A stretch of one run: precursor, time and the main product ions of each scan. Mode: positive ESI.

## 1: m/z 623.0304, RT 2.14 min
Ion m/z  Height
224.8994  0.253
307.9529  0.253
312.8383  0.260
354.9570  0.245
455.9883  0.408
457.9666  0.238
476.0020  0.283
477.9877  0.940
524.9543  0.381
540.0068  0.951
558.0157  0.336
568.1887  0.287
619.6877  0.238
623.0322  1.000

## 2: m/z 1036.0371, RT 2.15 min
Ion m/z  Height
413.2572  0.074
526.4766  0.123
528.0239  0.134
797.2395  0.072
815.6077  0.139
842.9693  0.130
850.7381  0.104
922.0074  0.139
943.9933  1.000
944.4631  0.072
944.9882  0.204
945.0986  0.137
945.5814  0.144
946.0073  0.171

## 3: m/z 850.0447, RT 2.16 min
Ion m/z  Height
302.8221  0.147
414.2842  0.116
456.7338  0.097
488.9136  0.104
524.6628  0.145
567.7954  0.118
627.9341  0.128
674.5867  0.135
808.0020  1.000
808.9939  0.278
810.0142  0.101
812.3864  0.109
831.0820  0.099
848.0325  0.106

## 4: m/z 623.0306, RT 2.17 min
Ion m/z  Height
205.9772  0.152
287.9652  0.137
309.9514  0.216
372.9827  0.141
393.9647  0.159
413.9691  0.190
455.9797  0.174
475.9918  0.305
477.9851  0.243
540.0046  1.000
541.0126  0.203
558.0152  0.212
607.9006  0.155
623.0354  0.395

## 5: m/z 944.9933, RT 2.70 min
Ion m/z  Height
115.0401  0.418
147.0054  0.340
282.0923  0.404
576.8066  0.284
671.8271  0.276
689.7776  0.411
707.7115  0.326
734.6249  0.305
774.6921  0.284
774.8581  0.305
809.8046  0.333
815.7380  0.319
891.9735  0.333
944.9892  1.000

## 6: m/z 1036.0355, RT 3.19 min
Ion m/z  Height
115.0390  0.218
130.9984  0.275
138.0550  0.109
205.0197  0.152
526.5060  0.127
526.5449  0.127
527.0091  0.164
721.7458  0.139
898.4921  0.159
943.7787  0.111
943.9881  1.000
944.9931  0.418
945.9958  0.202
974.2616  0.139

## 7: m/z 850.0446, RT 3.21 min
Ion m/z  Height
242.1256  0.122
328.9606  0.110
520.7361  0.096
605.2296  0.088
608.7410  0.090
661.6949  0.096
662.7385  0.110
698.5553  0.100
724.7924  0.086
785.4907  0.090
807.9952  1.000
808.0841  0.098
808.9980  0.163
810.0705  0.118

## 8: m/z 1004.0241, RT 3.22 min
Ion m/z  Height
83.0212  0.137
115.0529  0.137
175.0327  0.094
175.0563  0.130
280.1293  0.110
574.2792  0.117
601.7673  0.098
664.8998  0.106
778.2205  0.096
834.8854  0.101
943.9908  1.000
944.1024  0.110
944.9980  0.213
946.9753  0.120

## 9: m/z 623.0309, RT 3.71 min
Ion m/z  Height
185.9539  0.311
247.9315  0.212
289.9425  0.240
304.2037  0.230
308.7554  0.226
331.9452  0.216
331.9707  0.286
372.9709  0.216
383.1706  0.255
411.9930  0.216
475.9973  0.315
477.9848  0.474
540.0048  1.000
623.0289  0.856

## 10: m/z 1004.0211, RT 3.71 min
Ion m/z  Height
115.0336  0.109
185.0442  0.109
252.9110  0.097
349.9098  0.090
385.1888  0.111
456.3172  0.088
629.2892  0.151
645.7917  0.088
690.6546  0.100
834.7930  0.139
870.1832  0.109
943.9937  1.000
944.9929  0.185
946.0329  0.120

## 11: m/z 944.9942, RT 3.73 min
Ion m/z  Height
155.0737  0.271
226.1620  0.379
517.4704  0.257
534.8881  0.286
561.7435  0.379
609.6237  0.357
727.0366  0.393
738.8599  0.271
752.9370  0.464
763.9129  0.407
768.4799  0.278
837.8973  0.271
849.3000  0.257
945.0016  1.000

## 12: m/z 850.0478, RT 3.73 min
Ion m/z  Height
127.0650  0.118
132.9966  0.118
204.0870  0.129
227.0986  0.125
228.9687  0.113
244.1122  0.134
285.1485  0.109
336.7210  0.132
477.2959  0.143
582.2616  0.148
697.8242  0.104
722.8299  0.122
808.0005  1.000
809.0128  0.143

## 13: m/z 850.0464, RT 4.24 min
Ion m/z  Height
126.0565  0.176
129.1055  0.150
157.1003  0.119
217.0954  0.133
324.1758  0.131
327.1352  0.128
355.1762  0.143
407.2298  0.143
523.1430  0.119
597.6247  0.152
602.7966  0.164
677.9258  0.145
807.9963  1.000
809.0055  0.475

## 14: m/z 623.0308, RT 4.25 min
Ion m/z  Height
80.9746  0.208
126.0030  0.211
269.9366  0.189
386.8411  0.200
393.9734  0.279
413.9739  0.282
415.9688  0.231
455.9964  0.327
475.9847  0.349
477.9893  0.321
540.0028  0.921
541.0057  0.422
558.0195  0.208
623.0301  1.000

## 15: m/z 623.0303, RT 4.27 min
Ion m/z  Height
80.9299  0.218
110.0844  0.208
115.0380  0.228
332.2967  0.211
351.9660  0.205
352.0290  0.258
393.9706  0.359
412.9662  0.232
434.0773  0.228
455.9876  0.329
477.9897  0.429
540.0077  1.000
558.0180  0.285
623.0295  0.862

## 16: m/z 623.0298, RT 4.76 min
Ion m/z  Height
204.1354  0.194
311.9422  0.204
331.9512  0.288
388.2928  0.197
416.9612  0.201
461.0129  0.241
475.9991  0.251
477.9854  0.216
521.2532  0.226
540.0087  0.784
540.9092  0.226
541.0081  0.476
558.0202  0.285
623.0266  1.000

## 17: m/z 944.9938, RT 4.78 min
Ion m/z  Height
115.0380  1.000
332.7825  0.688
335.8974  0.713
407.0013  0.638
446.9394  0.588
590.3047  0.588
599.0787  0.813
605.0340  0.713
644.0051  0.588
720.9557  0.775
830.9658  0.675
848.1308  0.938
890.2527  0.737
944.9969  0.900

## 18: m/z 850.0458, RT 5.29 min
Ion m/z  Height
110.0718  0.107
136.0722  0.099
183.1563  0.107
200.1423  0.105
223.1053  0.122
368.9891  0.111
499.2835  0.109
500.8660  0.130
565.1409  0.105
724.2791  0.099
807.9935  1.000
809.0165  0.239
809.9951  0.105
810.0872  0.099

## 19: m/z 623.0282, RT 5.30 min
Ion m/z  Height
192.7923  0.237
257.1170  0.267
266.9208  0.267
339.0193  0.233
372.7292  0.292
393.9667  0.275
407.1415  0.229
455.9876  0.292
457.9811  0.408
475.9998  0.375
477.9907  0.808
478.0414  0.250
540.0038  1.000
623.0311  0.946

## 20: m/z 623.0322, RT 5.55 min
Ion m/z  Height
129.1022  0.210
289.9420  0.179
331.9599  0.179
345.1040  0.190
413.9785  0.195
415.9735  0.220
455.9880  0.384
477.9894  0.226
540.0013  1.000
541.0134  0.256
558.0109  0.228
559.0159  0.313
621.4185  0.313
623.0304  0.625

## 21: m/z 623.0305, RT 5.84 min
Ion m/z  Height
129.1011  0.258
291.1245  0.258
291.9322  0.294
393.9638  0.281
395.9569  0.276
406.0155  0.258
413.9800  0.394
455.9905  0.430
477.9892  0.832
540.0079  1.000
541.0051  0.281
602.0112  0.276
619.3983  0.308
623.0346  0.873

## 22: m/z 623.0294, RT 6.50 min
Ion m/z  Height
186.9639  0.300
269.9369  0.416
288.9329  0.321
393.9684  0.295
415.9785  0.442
441.9821  0.416
452.8087  0.321
475.9872  0.379
477.9841  0.373
493.9948  0.642
540.0087  0.584
541.0009  0.768
558.0156  0.637
623.0294  1.000

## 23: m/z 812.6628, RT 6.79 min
Ion m/z  Height
124.9987  0.093
168.0119  0.095
180.0945  0.088
184.0727  1.000
208.0002  0.110
208.0278  0.098
357.2173  0.085
362.2884  0.085
378.9802  0.102
456.9378  0.100
582.8620  0.093
615.3606  0.088
752.1254  0.080
764.2325  0.082

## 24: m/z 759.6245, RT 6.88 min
Ion m/z  Height
132.1019  0.115
184.0743  1.000
246.0854  0.148
251.0369  0.103
258.1062  0.131
274.1266  0.127
307.8307  0.119
333.2214  0.094
339.2941  0.107
368.1765  0.113
374.7199  0.136
393.9698  0.103
423.7731  0.097
643.0518  0.125

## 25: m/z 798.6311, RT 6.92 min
Ion m/z  Height
98.9856  0.099
112.0852  0.127
112.1231  0.137
151.0067  0.105
184.0755  1.000
184.2287  0.105
185.0769  0.189
324.9889  0.116
326.2587  0.101
330.1444  0.109
356.1999  0.103
425.3502  0.124
462.2733  0.103
611.5401  0.118

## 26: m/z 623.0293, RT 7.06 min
Ion m/z  Height
149.1292  0.229
199.1872  0.263
301.2124  0.229
311.9424  0.286
351.9508  0.226
413.9794  0.372
415.9746  0.252
441.0338  0.241
455.9879  0.282
477.9822  0.241
540.0030  0.617
558.0202  0.504
582.9531  0.275
623.0267  1.000

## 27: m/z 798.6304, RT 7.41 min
Ion m/z  Height
124.9988  0.102
146.9850  0.139
167.1423  0.100
184.0748  1.000
185.0811  0.160
215.0386  0.109
339.1700  0.107
459.2356  0.112
627.5362  0.109
645.0303  0.122
661.6194  0.175
683.5027  0.112
794.6100  0.098
796.6133  0.148

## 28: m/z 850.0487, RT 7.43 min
Ion m/z  Height
86.1012  0.102
97.0648  0.100
168.0687  0.104
184.0744  0.424
417.1377  0.100
573.9083  0.104
635.2401  0.113
661.6111  0.156
662.6071  0.113
673.0340  0.097
675.9612  0.095
714.9962  0.113
807.9934  1.000
809.0117  0.136

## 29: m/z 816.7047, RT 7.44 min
Ion m/z  Height
125.0032  0.080
164.9165  0.078
184.0740  1.000
184.1209  0.090
185.0782  0.187
198.9770  0.089
204.0866  0.100
233.2237  0.067
234.0502  0.076
274.0923  0.171
342.7486  0.067
469.3264  0.077
606.9772  0.067
814.6419  0.140

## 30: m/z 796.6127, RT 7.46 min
Ion m/z  Height
86.0980  0.108
124.9991  0.111
178.1737  0.090
184.0742  1.000
185.0364  0.079
196.0075  0.084
196.8656  0.082
281.8556  0.081
384.1641  0.084
461.2550  0.082
520.5234  0.099
613.5475  0.087
614.5130  0.094
735.5227  0.118

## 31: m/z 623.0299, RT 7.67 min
Ion m/z  Height
93.0725  0.511
186.0925  0.489
288.9345  0.467
331.9486  0.496
413.9666  0.474
435.9726  0.679
455.9965  0.562
475.9966  0.482
477.9953  0.649
496.0099  0.547
540.0047  1.000
619.4411  0.562
620.4394  0.839
623.0316  0.970

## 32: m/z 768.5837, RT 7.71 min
Ion m/z  Height
120.9714  0.059
134.0234  0.046
146.9819  0.149
182.0177  0.050
184.0738  1.000
218.0866  0.053
307.2909  0.053
353.1752  0.050
471.2231  0.049
563.5334  0.052
709.5343  0.143
710.5018  0.094
711.5242  0.071
768.5832  0.134

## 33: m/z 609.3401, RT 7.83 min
Ion m/z  Height
81.0695  0.062
132.1063  0.069
134.0234  0.051
273.8537  0.048
365.2000  0.047
367.1857  0.048
402.2513  0.051
467.4335  0.066
510.3917  0.047
524.2670  0.060
555.3270  0.050
594.3593  0.053
596.0663  0.052
609.3380  1.000

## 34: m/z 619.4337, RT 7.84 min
Ion m/z  Height
129.1056  0.391
178.1259  0.360
272.9466  0.397
278.2860  0.360
290.9313  0.621
331.0046  0.354
353.9750  0.366
398.9650  0.354
454.9134  0.410
457.8605  0.397
476.0039  0.348
540.0075  0.838
558.0077  0.478
619.4340  1.000

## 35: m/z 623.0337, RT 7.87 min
Ion m/z  Height
105.9875  0.632
167.9423  0.528
182.7988  0.547
206.9712  0.623
289.9386  0.575
352.9696  0.585
377.1520  0.575
395.4785  0.556
413.9867  0.604
511.0159  0.556
540.0025  0.971
555.7251  0.575
621.4411  0.783
623.0331  1.000

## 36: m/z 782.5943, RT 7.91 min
Ion m/z  Height
86.0992  0.125
115.9309  0.121
120.9648  0.139
123.1194  0.125
149.1340  0.133
171.2011  0.123
183.9697  0.121
184.0743  1.000
185.0798  0.131
243.2373  0.125
362.2754  0.127
370.9392  0.133
402.3746  0.125
420.3264  0.239

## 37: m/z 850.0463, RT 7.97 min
Ion m/z  Height
138.0597  0.172
170.1390  0.165
184.0740  1.000
185.0741  0.244
186.0762  0.142
224.9769  0.137
264.2645  0.240
544.9575  0.135
589.5515  0.161
694.5314  0.140
709.5153  0.135
749.5376  0.140
807.9938  0.888
809.0053  0.400

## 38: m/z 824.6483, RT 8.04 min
Ion m/z  Height
99.1083  0.091
164.0115  0.097
168.0661  0.075
184.0759  1.000
185.0776  0.210
186.0789  0.073
210.0915  0.077
282.2729  0.076
687.6224  0.127
768.5865  0.098
780.5519  0.076
820.6180  0.089
822.6302  0.198
824.6489  0.147

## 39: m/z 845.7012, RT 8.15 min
Ion m/z  Height
87.0480  0.139
107.9178  0.153
146.9825  0.132
184.0751  1.000
184.1001  0.165
464.3483  0.116
550.2979  0.114
601.6066  0.114
661.6103  0.365
662.6158  0.134
701.6218  0.116
791.5360  0.169
807.9999  0.346
841.0484  0.120

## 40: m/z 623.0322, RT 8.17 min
Ion m/z  Height
125.9963  0.337
256.9482  0.342
268.9904  0.311
290.0638  0.332
295.1847  0.311
333.9584  0.311
356.9617  0.311
413.2570  0.352
468.3447  0.311
477.9894  0.497
484.1475  0.368
539.9996  1.000
558.0203  0.326
623.0262  0.829

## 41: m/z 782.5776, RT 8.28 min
Ion m/z  Height
121.1026  0.130
184.0739  1.000
185.0723  0.163
207.9935  0.081
339.2851  0.073
340.2910  0.074
361.2661  0.081
389.3002  0.147
390.2991  0.098
392.2956  0.101
599.4935  0.094
606.5610  0.078
641.5746  0.071
725.5386  0.070

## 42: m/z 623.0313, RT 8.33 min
Ion m/z  Height
125.0967  0.409
164.9217  0.492
246.9222  0.424
248.9849  0.508
343.9423  0.424
371.0624  0.508
478.0194  0.424
491.3040  0.417
497.2258  0.508
540.0076  1.000
541.0305  0.750
558.0219  0.652
560.0031  0.401
623.0278  0.886

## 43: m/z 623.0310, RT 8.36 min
Ion m/z  Height
175.0329  0.264
247.9352  0.251
252.9274  0.264
256.1718  0.264
353.9641  0.276
393.9746  0.285
455.9894  0.302
456.0337  0.238
457.9842  0.506
477.9959  0.349
499.9998  0.255
540.0036  0.914
620.3901  0.272
623.0333  1.000

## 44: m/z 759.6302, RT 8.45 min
Ion m/z  Height
72.0958  0.031
156.9536  0.033
184.0748  1.000
185.0782  0.055
253.2500  0.032
390.2664  0.031
661.6042  0.037
756.5703  0.038

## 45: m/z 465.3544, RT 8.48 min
Ion m/z  Height
177.9905  0.063
184.1234  0.126
186.9562  0.083
188.9231  0.098
200.0719  0.075
294.3178  0.083
336.1853  0.063
353.2434  0.098
374.0430  0.091
387.2478  0.079
394.3012  0.057
417.3729  0.106
419.2267  0.091
465.3538  1.000

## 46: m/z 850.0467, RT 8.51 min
Ion m/z  Height
87.0500  0.073
109.1085  0.088
110.1032  0.075
123.1191  0.109
125.0000  0.088
126.0053  0.082
168.9925  0.096
184.0745  1.000
661.6146  0.105
662.6098  0.118
795.6099  0.082
807.9966  0.418
808.9863  0.152
845.7192  0.084

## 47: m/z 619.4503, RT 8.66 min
Ion m/z  Height
87.0462  0.974
115.0746  0.790
132.1063  0.895
157.1253  1.000
175.1365  0.974
204.0930  0.684
204.1496  0.724
210.8846  0.684
224.9204  0.684
260.0068  0.697
415.9368  0.790
416.9591  0.960
420.4979  0.763
512.9993  0.750

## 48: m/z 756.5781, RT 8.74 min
Ion m/z  Height
97.0648  0.051
98.9856  0.051
125.0045  0.094
155.0195  0.082
184.0238  0.057
184.0747  1.000
313.2727  0.053
339.2923  0.141
363.3020  0.066
364.2954  0.101
392.2907  0.132
615.5654  0.064
661.6049  0.066
697.4758  0.061

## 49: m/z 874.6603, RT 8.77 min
Ion m/z  Height
86.1000  0.164
109.1022  0.129
184.0747  1.000
185.0764  0.146
238.1000  0.129
385.2206  0.166
580.5753  0.122
594.2430  0.127
601.5265  0.139
605.5480  0.129
689.6376  0.180
691.6486  0.122
813.5941  0.120
815.5798  0.120

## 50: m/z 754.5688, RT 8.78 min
Ion m/z  Height
86.0987  0.199
95.0891  0.232
105.8975  0.167
184.0746  1.000
186.1141  0.160
187.1107  0.185
239.1993  0.160
264.0224  0.185
339.2909  0.162
363.2921  0.491
389.2920  0.219
615.5621  0.199
616.5634  0.162
752.5748  0.199

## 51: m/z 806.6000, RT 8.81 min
Ion m/z  Height
109.1063  0.094
136.0654  0.095
146.9840  0.161
184.0754  1.000
186.1412  0.100
285.1186  0.103
361.3468  0.179
363.2803  0.100
577.5184  0.097
627.5278  0.210
748.5695  0.145
749.5479  0.115
751.5181  0.120
803.7805  0.103

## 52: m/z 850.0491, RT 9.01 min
Ion m/z  Height
98.9895  0.054
184.0742  1.000
185.0798  0.167
248.0853  0.063
583.9664  0.056
612.5828  0.055
668.5753  0.053
774.5876  0.053
782.9862  0.053
787.5707  0.069
795.5962  0.058
807.9987  0.226
809.0002  0.075
811.0049  0.055

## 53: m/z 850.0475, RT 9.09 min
Ion m/z  Height
104.1051  0.052
173.8305  0.059
184.0745  1.000
185.0792  0.096
249.1542  0.046
264.2746  0.052
267.9062  0.052
482.1994  0.047
662.5195  0.046
787.5683  0.056
793.2493  0.045
794.6327  0.050
807.9962  0.321
809.0005  0.100

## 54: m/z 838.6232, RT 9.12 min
Ion m/z  Height
109.1002  0.084
146.9815  0.082
184.0741  1.000
237.1655  0.078
264.2649  0.085
464.3959  0.080
577.5080  0.085
578.5179  0.128
586.5203  0.078
631.6377  0.080
632.5659  0.085
709.5111  0.101
777.5452  0.081
781.5912  0.081

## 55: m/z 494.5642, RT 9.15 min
Ion m/z  Height
184.0724  0.083
247.0533  0.073
265.1446  0.116
270.2942  0.084
270.3185  0.119
307.1061  0.125
313.2079  0.088
331.6670  0.081
368.7990  0.123
406.8455  0.075
435.1927  0.092
437.1979  0.079
459.8238  0.073
494.5635  1.000

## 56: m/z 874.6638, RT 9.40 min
Ion m/z  Height
184.0729  1.000
186.0735  0.096
275.1481  0.107
311.2548  0.129
614.5179  0.100
631.6360  0.114
689.6489  0.193
690.6662  0.155
728.5071  0.096
731.4664  0.103
810.5888  0.114
812.4719  0.110
860.4896  0.120
874.6577  0.162

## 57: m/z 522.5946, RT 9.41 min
Ion m/z  Height
147.1140  0.119
149.0952  0.101
184.0696  0.086
230.0893  0.073
255.2973  0.083
268.9938  0.073
270.3093  0.073
282.2762  0.076
426.3059  0.106
428.6650  0.095
475.4006  0.078
519.5577  0.073
520.3147  0.081
522.5977  1.000

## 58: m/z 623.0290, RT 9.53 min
Ion m/z  Height
101.0591  0.276
117.0917  0.364
224.0597  0.285
269.2580  0.322
306.2774  0.276
311.9496  0.383
333.9514  0.416
339.3346  0.290
475.9926  0.393
540.0031  0.668
558.0100  0.482
567.2606  0.294
621.3737  0.290
623.0256  1.000

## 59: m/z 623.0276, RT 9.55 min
Ion m/z  Height
115.0765  0.230
157.1179  0.294
161.0869  0.289
179.1702  0.382
203.1316  0.358
284.3085  0.289
492.3352  0.284
508.5479  0.260
575.8292  0.289
606.0082  0.265
620.3866  0.525
620.4389  0.299
621.3718  0.402
623.0311  1.000

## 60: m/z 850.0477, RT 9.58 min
Ion m/z  Height
125.0020  0.053
135.0795  0.059
135.9635  0.062
184.0739  1.000
185.0796  0.147
233.1843  0.055
283.9989  0.053
591.5327  0.062
784.5833  0.063
789.5701  0.069
808.0007  0.177
809.0021  0.062
845.7136  0.055
846.6532  0.075

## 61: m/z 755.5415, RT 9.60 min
Ion m/z  Height
184.0746  1.000
215.1489  0.167
233.1758  0.223
291.2151  0.123
339.2879  0.148
362.2734  0.245
363.2849  0.124
392.2866  0.171
615.5628  0.135
615.5784  0.145
695.4602  0.141
746.6096  0.127
752.5645  0.139
755.5356  0.161

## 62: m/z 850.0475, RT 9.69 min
Ion m/z  Height
132.1157  0.063
133.0885  0.078
138.9395  0.072
184.0750  1.000
185.0785  0.070
186.0789  0.080
195.1180  0.083
338.0141  0.069
645.3939  0.081
787.5563  0.067
795.6280  0.072
807.9983  0.164
809.0082  0.067
847.6246  0.140

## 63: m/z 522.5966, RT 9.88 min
Ion m/z  Height
183.1377  0.045
184.0750  0.055
190.9285  0.050
215.0619  0.049
268.3158  0.044
270.2897  0.038
270.3151  0.129
351.8316  0.044
355.2553  0.042
407.3787  0.072
502.6611  0.040
519.3857  0.050
520.5854  0.039
522.5960  1.000

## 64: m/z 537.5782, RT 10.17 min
Ion m/z  Height
89.0832  0.168
218.9240  0.203
281.2993  0.322
282.2797  0.930
283.2804  0.459
284.2925  0.489
299.3051  0.354
311.3132  0.151
365.7852  0.187
395.2098  0.162
480.5461  0.176
505.7587  0.162
535.3992  0.178
537.5738  1.000

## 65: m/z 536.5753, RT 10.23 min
Ion m/z  Height
81.0713  0.096
135.1210  0.080
152.1986  0.084
226.2490  0.086
256.2670  0.092
281.2962  0.109
282.2794  0.422
282.3271  0.142
283.2643  0.084
284.2961  0.150
293.1699  0.078
299.3004  0.187
499.3373  0.084
536.5760  1.000

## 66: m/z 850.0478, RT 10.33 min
Ion m/z  Height
79.9762  0.130
125.0033  0.117
131.0327  0.113
140.0664  0.119
146.9815  0.111
175.1276  0.120
183.8998  0.113
184.0737  1.000
223.2393  0.119
243.2190  0.115
344.8238  0.122
807.9984  0.425
808.9863  0.210
809.0648  0.122

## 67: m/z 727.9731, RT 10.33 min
Ion m/z  Height
86.1012  0.125
87.0500  0.110
139.1176  0.109
171.0973  0.115
184.0733  0.244
337.2761  0.149
339.2921  1.000
340.2949  0.167
364.2719  0.101
392.2892  0.128
589.5582  0.385
685.4434  0.198
686.4296  0.101
686.4510  0.112

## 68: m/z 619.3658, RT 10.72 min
Ion m/z  Height
176.0653  0.332
227.0990  0.321
236.2327  0.374
264.2713  0.368
311.2970  0.300
368.3142  0.342
473.3141  0.395
540.0115  0.495
559.5255  0.474
571.0405  0.321
573.3452  0.326
577.0079  0.374
616.5824  0.347
619.3605  1.000

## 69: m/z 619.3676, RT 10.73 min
Ion m/z  Height
175.1511  0.187
190.9064  0.219
237.2326  0.146
354.1581  0.156
392.0468  0.149
427.2174  0.184
504.3781  0.194
540.0096  0.248
558.0070  0.209
559.5195  0.241
561.3060  0.175
616.5957  0.162
617.3789  0.187
619.3646  1.000

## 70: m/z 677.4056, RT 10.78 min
Ion m/z  Height
135.1188  0.152
157.1254  0.123
175.1329  0.155
292.3062  0.123
323.1392  0.107
430.0287  0.120
509.0367  0.125
559.5184  0.107
607.3939  0.148
629.4699  0.166
652.4426  0.123
675.4479  0.148
675.5063  0.143
677.4061  1.000

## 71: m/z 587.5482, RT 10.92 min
Ion m/z  Height
181.0241  0.105
218.9241  0.101
248.1667  0.130
249.3110  0.153
284.0625  0.105
297.2856  0.103
334.0786  0.143
344.3178  0.105
472.1168  0.124
475.1797  0.141
485.9911  0.126
571.5867  0.111
579.1250  0.122
587.5479  1.000

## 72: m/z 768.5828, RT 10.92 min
Ion m/z  Height
99.0825  0.076
146.9830  0.109
164.0101  0.161
184.0751  1.000
207.9992  0.075
230.1467  0.061
279.2386  0.067
461.0007  0.064
604.1548  0.067
627.5185  0.085
709.5143  0.153
710.5245  0.160
725.5087  0.064
768.5886  0.214

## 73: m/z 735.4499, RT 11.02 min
Ion m/z  Height
82.9489  0.102
107.0895  0.102
115.0745  0.104
117.0898  0.135
184.0746  1.000
185.0826  0.124
194.1116  0.104
263.1740  0.113
288.2999  0.109
339.2954  0.167
387.2331  0.104
396.9789  0.102
733.5596  0.115
735.4554  0.722

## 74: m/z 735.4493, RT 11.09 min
Ion m/z  Height
165.1003  0.156
175.0355  0.125
184.0737  1.000
215.1611  0.120
284.8202  0.127
293.1701  0.122
340.2970  0.122
406.2682  0.127
418.8854  0.147
581.2798  0.143
650.0279  0.131
732.5046  0.125
732.5519  0.143
735.4598  0.671

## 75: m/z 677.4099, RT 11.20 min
Ion m/z  Height
123.9409  0.101
155.1408  0.115
217.9428  0.089
218.9182  0.118
242.9338  0.080
417.3326  0.099
527.5721  0.087
547.2249  0.095
561.3204  0.092
562.3900  0.078
607.0164  0.094
607.4019  0.087
675.5167  0.078
677.4108  1.000

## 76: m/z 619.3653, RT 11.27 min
Ion m/z  Height
80.9479  0.131
109.1023  0.146
115.0746  0.129
224.0390  0.124
264.2714  0.131
264.8534  0.141
265.2482  0.139
321.1449  0.139
334.3586  0.141
344.7685  0.119
573.3541  0.251
573.4468  0.131
617.3846  0.146
619.3644  1.000

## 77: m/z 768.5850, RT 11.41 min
Ion m/z  Height
86.1012  0.081
97.1040  0.083
119.0097  0.105
131.0441  0.104
146.9824  0.196
184.0760  1.000
195.0043  0.131
380.9296  0.083
387.2445  0.115
564.6082  0.083
568.8719  0.081
627.5556  0.125
711.5280  0.124
768.5793  0.147

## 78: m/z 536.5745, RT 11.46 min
Ion m/z  Height
156.9909  0.124
239.8240  0.102
242.0733  0.122
253.0412  0.113
282.2800  0.887
283.2810  0.323
284.2958  0.132
285.3002  0.115
299.3114  0.188
346.9792  0.103
408.7876  0.109
524.5450  0.103
533.3635  0.103
536.5776  1.000

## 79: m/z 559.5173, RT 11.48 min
Ion m/z  Height
65.0914  0.123
101.0691  0.157
233.0752  0.148
262.0303  0.134
399.2394  0.148
418.3932  0.123
458.2864  0.112
514.8929  0.143
515.3211  0.313
536.3937  0.163
557.2780  0.132
557.4376  0.217
557.5831  0.116
559.5146  1.000

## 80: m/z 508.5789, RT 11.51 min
Ion m/z  Height
85.1045  0.135
97.1061  0.145
104.9751  0.118
148.1964  0.145
222.8863  0.128
232.7993  0.135
256.2630  0.210
281.2956  0.123
283.2676  0.137
295.1205  0.159
339.2180  0.142
371.1638  0.133
506.3542  0.140
508.5766  1.000

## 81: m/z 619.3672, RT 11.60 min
Ion m/z  Height
80.9498  0.183
151.1902  0.115
184.8961  0.113
209.0185  0.117
465.2578  0.128
473.3059  0.124
503.2146  0.145
539.9981  0.256
558.0106  0.115
559.4954  0.113
574.3776  0.119
583.6359  0.132
616.5721  0.275
619.3656  1.000

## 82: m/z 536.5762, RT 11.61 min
Ion m/z  Height
133.0864  0.118
218.9126  0.118
265.7958  0.136
281.3027  0.183
281.3389  0.118
282.2805  0.642
283.2768  0.289
299.3110  0.150
323.0358  0.110
343.1245  0.110
365.1588  0.134
492.9887  0.132
533.3572  0.159
536.5776  1.000

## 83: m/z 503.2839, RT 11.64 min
Ion m/z  Height
107.0875  0.110
183.0600  0.222
190.0400  0.107
196.8660  0.110
200.8632  0.126
241.1097  0.117
242.8536  0.134
371.1700  0.110
399.2327  0.153
400.2373  0.117
401.2401  0.115
457.2701  0.248
500.5218  0.112
503.2831  1.000

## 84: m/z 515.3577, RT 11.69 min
Ion m/z  Height
242.1477  0.173
247.9728  0.177
256.2563  0.170
257.2655  0.288
262.8451  0.173
283.2648  0.265
291.7833  0.147
305.1239  0.193
369.2191  0.177
425.2810  0.154
458.2269  0.163
473.2582  0.154
512.5013  0.186
515.3522  1.000

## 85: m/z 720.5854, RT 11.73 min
Ion m/z  Height
158.9797  0.129
175.1329  0.122
184.0745  1.000
185.0782  0.120
218.9184  0.174
239.0735  0.134
284.1497  0.129
284.2603  0.150
310.9710  0.127
364.9877  0.129
383.1481  0.141
487.3349  0.127
582.8818  0.134
591.3687  0.131

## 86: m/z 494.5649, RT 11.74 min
Ion m/z  Height
135.0010  0.028
140.9642  0.036
184.0697  0.031
190.9946  0.033
242.2830  0.047
243.2903  0.032
246.8846  0.028
254.2790  0.051
270.3110  0.064
313.1692  0.028
326.8122  0.029
436.2881  0.036
476.4547  0.036
494.5641  1.000

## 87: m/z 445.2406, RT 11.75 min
Ion m/z  Height
121.1071  0.102
201.2520  0.130
206.8942  0.094
215.1669  0.096
217.0840  0.120
267.1844  0.091
302.8225  0.110
329.9352  0.124
341.1924  0.157
381.3603  0.089
383.1364  0.096
389.2420  0.096
399.2362  0.183
445.2343  1.000

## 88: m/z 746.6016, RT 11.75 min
Ion m/z  Height
97.1040  0.089
135.1188  0.097
146.0672  0.094
146.9791  0.138
151.1485  0.080
164.0116  0.098
184.0752  1.000
185.0734  0.146
189.1119  0.102
331.7321  0.098
605.5399  0.085
606.5429  0.114
742.5708  0.102
746.6086  0.108

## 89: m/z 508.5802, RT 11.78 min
Ion m/z  Height
88.0749  0.147
106.0880  0.142
240.2645  0.162
254.3108  0.155
269.3007  0.145
271.3139  0.175
274.2720  0.142
283.1756  0.142
283.2707  0.195
287.1702  0.233
293.7628  0.157
325.2869  0.180
506.5240  0.145
508.5793  1.000

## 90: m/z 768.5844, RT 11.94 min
Ion m/z  Height
125.0056  0.153
146.9808  0.237
164.0103  0.205
184.0744  1.000
195.0071  0.101
300.8094  0.126
563.5380  0.237
585.4765  0.111
599.5032  0.096
627.5531  0.099
709.5209  0.189
709.5909  0.099
710.5189  0.280
768.5783  0.153

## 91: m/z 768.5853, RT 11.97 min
Ion m/z  Height
135.0034  0.124
164.0090  0.124
184.0768  1.000
185.0825  0.129
305.2558  0.127
441.2348  0.131
563.5551  0.153
574.3707  0.148
646.9454  0.142
709.5190  0.253
710.5197  0.238
711.5043  0.133
732.0046  0.153
768.5854  0.190

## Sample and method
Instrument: maXis
Study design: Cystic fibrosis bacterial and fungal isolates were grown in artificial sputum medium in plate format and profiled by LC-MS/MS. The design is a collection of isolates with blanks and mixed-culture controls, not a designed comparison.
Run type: blank
Data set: CF Strains ASM Media
MassIVE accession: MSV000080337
